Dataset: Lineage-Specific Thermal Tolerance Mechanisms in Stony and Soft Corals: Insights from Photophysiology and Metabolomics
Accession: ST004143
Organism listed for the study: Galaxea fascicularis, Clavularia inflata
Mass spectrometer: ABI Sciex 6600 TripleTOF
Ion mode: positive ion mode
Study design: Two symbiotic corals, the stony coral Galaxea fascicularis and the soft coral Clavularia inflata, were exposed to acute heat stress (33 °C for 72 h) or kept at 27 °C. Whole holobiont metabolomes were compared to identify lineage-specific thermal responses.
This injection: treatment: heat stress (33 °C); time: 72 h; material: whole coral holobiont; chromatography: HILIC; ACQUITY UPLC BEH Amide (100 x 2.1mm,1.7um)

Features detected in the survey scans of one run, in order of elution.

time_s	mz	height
89	139.098	3.4e6
89	107.060	1.9e6
89	118.061	1.5e6
89	173.107	1.4e6
89	165.139	1.2e6
89	522.467	1.2e6
89	192.124	1.1e6
89	179.093	1.1e6
89	380.279	9.5e5
90	558.488	1.1e7
90	96.056	9.2e6
90	126.077	9.0e6
90	127.087	4.7e6
90	113.071	3.5e6
90	760.532	3.4e6
90	359.294	2.7e6
90	137.107	2.5e6
90	86.957	2.3e6
90	164.118	2.3e6
90	953.521	1.5e6
90	928.541	1.1e6
90	130.061	1.1e6
90	154.109	1.0e6
90	191.093	1.0e6
90	179.129	8.2e5
90	949.570	3.7e6
90	89.068	3.5e6
90	738.550	3.5e6
90	540.478	2.9e6
90	178.109	2.0e6
90	200.118	1.3e6
90	576.498	1.2e6
90	417.297	9.7e5
90	299.079	9.4e5
90	840.539	8.1e5
91	799.631	7.1e6
91	111.092	5.9e6
91	810.639	4.3e6
91	375.214	2.7e6
91	378.166	1.3e6
91	797.527	9.1e5
91	166.109	9.0e5
91	213.088	8.9e5
91	139.123	8.7e5
92	88.625	5.1e6
92	154.123	3.8e6
92	108.081	3.2e6
92	85.399	2.9e6
92	150.103	2.7e6
92	99.092	2.1e6
92	370.259	1.9e6
92	188.118	1.9e6
92	796.718	1.7e6
92	152.082	1.5e6
92	820.617	1.3e6
92	88.076	1.3e6
92	180.113	1.2e6
92	804.584	1.2e6
92	238.109	1.0e6
92	544.472	9.8e5
92	707.566	9.2e5
92	217.120	9.2e5
92	187.073	8.9e5
92	88.514	1.0e7
92	846.586	6.7e6
92	406.353	5.8e6
92	947.555	2.9e6
92	121.076	2.4e6
92	138.066	1.8e6
92	609.451	1.7e6
92	178.134	1.4e6
92	190.134	1.2e6
92	930.556	1.2e6
92	165.088	1.2e6
92	248.164	1.1e6
92	636.470	1.0e6
93	829.637	2.1e6
93	777.492	1.4e6
93	807.571	1.2e6
93	824.653	1.1e6
93	152.093	1.0e6
93	809.584	9.2e5
94	805.591	9.1e5
94	262.238	5.6e6
94	796.523	1.6e6
94	888.556	1.1e6
94	160.062	9.6e5
95	359.258	1.3e6
95	607.436	1.2e6
95	793.593	1.1e6
95	306.264	1.0e6
95	166.134	1.0e6
96	202.109	2.2e6
96	89.179	2.1e6
96	827.621	1.4e6
96	87.068	1.3e6
96	973.572	4.8e6
96	887.552	2.2e6
96	785.616	2.2e6
96	979.538	2.1e6
96	977.524	1.4e6
96	142.097	1.4e6
96	215.129	1.3e6
96	314.277	1.2e6
96	815.623	1.2e6
96	775.479	1.1e6
96	281.106	9.8e5
96	202.134	9.8e5
96	332.230	9.3e5
96	337.274	8.9e5
96	145.076	8.3e5
97	818.603	5.8e6
97	781.593	2.7e6
97	635.467	2.4e6
97	806.569	1.7e6
97	194.154	1.2e6
97	145.101	1.0e6
97	956.560	9.2e5
97	830.640	8.9e5
97	88.290	8.6e5
98	820.572	1.0e7
98	824.603	6.2e6
98	767.578	5.2e6
98	946.551	5.1e6
98	493.279	4.9e6
98	275.200	4.5e6
98	85.399	4.2e6
98	828.634	3.6e6
98	230.088	3.5e6
98	86.957	2.7e6
98	495.295	2.0e6
98	951.586	1.9e6
98	331.284	1.2e6
98	611.466	1.0e6
98	951.507	9.2e5
98	759.482	9.0e5
98	797.722	8.4e5
98	784.612	1.0e7
98	333.242	5.6e6
98	822.585	5.4e6
98	284.295	3.3e6
98	904.592	2.0e6
98	85.511	1.9e6
98	126.091	1.7e6
98	536.292	1.7e6
98	818.555	1.3e6
98	141.102	1.2e6
98	133.101	1.1e6
98	752.603	9.4e5
98	978.527	9.1e5
99	596.414	3.7e6
99	85.040	3.2e6
99	277.216	1.6e6
99	191.081	9.2e5
99	197.132	8.6e5
99	574.431	7.3e6
99	834.578	1.4e6
99	780.635	8.5e5
100	127.061	9.3e5
101	122.097	3.1e6
101	582.398	2.0e6
101	808.581	1.4e6
101	185.077	1.0e6
101	388.254	1.0e6
101	187.073	8.7e5
101	252.124	8.5e5
102	212.093	1.3e6
102	321.279	1.3e6
102	216.099	9.7e5
102	254.140	9.4e5
102	212.118	8.7e5
102	171.067	8.3e5
102	560.415	3.8e6
102	331.263	3.4e6
102	238.109	1.1e6
102	567.260	8.5e5
103	389.266	1.9e6
103	303.268	1.1e6
103	407.276	1.1e6
103	127.039	9.3e5
103	126.077	8.7e6
103	162.103	4.7e6
103	161.082	4.0e6
103	177.113	3.4e6
103	174.103	2.9e6
103	96.081	2.7e6
103	162.077	2.4e6
103	151.123	2.3e6
103	214.109	2.1e6
103	199.098	2.1e6
103	161.107	1.9e6
103	185.082	1.8e6
103	177.088	1.6e6
103	110.060	1.5e6
103	164.107	1.1e6
103	113.107	1.0e6
103	253.120	9.7e5
103	97.028	9.0e5
103	217.119	9.0e5
103	239.129	8.8e5
104	122.071	7.7e6
104	134.071	5.4e6
104	85.076	3.5e6
104	94.065	3.1e6
104	120.056	2.8e6
104	165.113	2.8e6
104	128.107	2.4e6
104	213.113	2.1e6
104	135.092	1.9e6
104	201.113	1.9e6
104	450.379	1.8e6
104	791.575	1.7e6
104	152.093	1.1e6
104	711.560	1.1e6
104	229.145	9.7e5
104	109.028	8.7e5
105	135.067	3.8e6
105	159.092	2.1e6
105	584.354	1.8e6
105	158.071	1.6e6
105	227.104	1.3e6
105	211.098	1.2e6
105	696.541	1.0e6
105	175.073	8.3e5
105	71.060	8.2e5
105	133.076	2.1e6
105	801.682	1.8e6
106	294.279	3.0e6
106	200.093	2.5e6
106	532.384	1.6e6
106	201.088	1.5e6
106	312.290	1.4e6
106	225.088	1.3e6
106	239.104	1.2e6
106	224.093	1.0e6
106	101.107	9.6e5
106	166.109	9.0e5
107	403.284	7.9e6
107	582.364	3.3e6
107	311.237	2.3e6
107	587.319	2.0e6
107	176.082	1.1e6
107	165.139	9.0e5
107	150.066	8.1e5
107	790.572	3.0e6
107	176.118	2.5e6
107	574.395	1.3e6
107	227.129	1.0e6
107	951.508	1.0e6
107	584.378	1.0e6
107	176.058	9.4e5
107	293.226	8.2e5
108	800.528	4.3e6
108	801.509	2.5e6
108	147.092	1.8e6
108	800.477	1.7e6
108	143.082	1.1e6
108	191.154	1.0e6
109	385.143	1.7e6
109	170.071	1.1e6
109	149.071	1.1e6
109	240.124	1.1e6
109	192.149	9.2e5
109	318.300	8.7e5
109	200.153	8.5e5
109	800.565	7.1e6
109	73.076	4.1e6
109	796.583	2.9e6
109	89.066	2.4e6
109	85.051	2.1e6
109	267.211	1.6e6
109	106.065	1.1e6
110	377.268	9.4e6
110	285.221	3.3e6
110	556.348	2.8e6
110	561.304	2.3e6
110	939.549	1.3e6
110	98.079	9.0e5
111	260.113	4.3e6
111	777.607	3.0e6
111	89.068	1.3e7
111	280.263	6.0e6
111	89.179	3.3e6
111	298.274	2.4e6
111	147.067	1.3e6
111	107.086	1.1e6
111	524.416	8.8e5
112	263.237	4.3e6
112	88.625	2.9e6
112	102.091	2.8e6
112	133.101	2.4e6
112	956.545	2.3e6
112	183.117	2.2e6
112	798.590	2.1e6
112	81.070	2.1e6
112	337.274	2.0e6
112	539.319	1.9e6
112	201.127	1.6e6
112	201.164	1.4e6
112	199.148	1.3e6
112	772.615	1.3e6
112	347.222	1.3e6
112	355.284	1.2e6
112	940.552	1.2e6
112	438.145	1.0e6
113	353.270	6.5e6
113	549.246	6.2e6
113	515.319	5.9e6
113	88.954	4.7e6
113	105.070	4.5e6
113	159.117	4.2e6
113	331.284	3.9e6
113	282.119	3.2e6
113	187.148	2.8e6
113	363.253	2.4e6
113	245.226	2.2e6
113	510.364	2.2e6
113	175.112	2.0e6
113	276.268	1.8e6
113	109.101	1.6e6
113	177.066	1.3e6
113	531.293	1.2e6
113	529.371	1.1e6
113	534.363	1.0e6
113	345.336	1.0e6
113	168.081	1.0e6
113	271.205	9.8e5
113	331.227	8.4e6
113	275.200	6.7e6
113	776.602	6.0e6
113	173.132	5.8e6
113	261.221	4.0e6
113	118.065	3.8e6
113	542.332	3.6e6
113	282.279	3.5e6
113	95.086	3.0e6
113	626.461	2.9e6
113	145.101	2.7e6
113	555.328	2.5e6
113	618.582	2.3e6
113	187.112	2.1e6
113	750.543	1.7e6
113	243.210	1.6e6
113	173.096	1.5e6
113	93.070	1.4e6
113	787.593	1.3e6
113	155.085	1.2e6
113	163.112	1.1e6
113	254.129	9.6e5
114	229.195	1.2e7
114	772.572	1.0e7
114	810.598	1.0e7
114	604.566	9.6e6
114	774.587	8.2e6
114	493.280	8.1e6
114	175.148	5.9e6
114	780.635	5.6e6
114	91.054	5.5e6
114	213.164	5.1e6
114	171.117	3.9e6
114	131.086	3.2e6
114	794.650	2.8e6
114	163.148	2.7e6
114	511.290	2.6e6
114	169.101	2.5e6
114	157.101	2.4e6
114	117.070	2.4e6
114	229.158	2.0e6
114	135.117	2.0e6
114	495.295	2.0e6
114	147.117	1.7e6
114	129.070	1.7e6
114	513.305	1.6e6
114	231.211	1.5e6
114	136.062	1.4e6
114	189.127	1.4e6
114	783.573	1.3e6
114	267.159	1.1e6
114	479.300	9.2e5
114	100.059	9.1e5
115	241.195	1.1e7
115	152.071	4.5e6
115	161.132	3.7e6
115	551.262	3.0e6
115	119.086	2.7e6
115	185.132	2.5e6
115	416.279	2.3e6
115	785.631	2.0e6
115	140.071	2.0e6
115	197.132	1.9e6
115	121.101	1.9e6
115	532.346	1.8e6
115	790.618	1.7e6
115	175.050	1.7e6
115	544.347	1.6e6
115	600.572	1.6e6
115	744.590	1.4e6
115	217.195	1.4e6
115	334.246	1.3e6
115	630.420	1.3e6
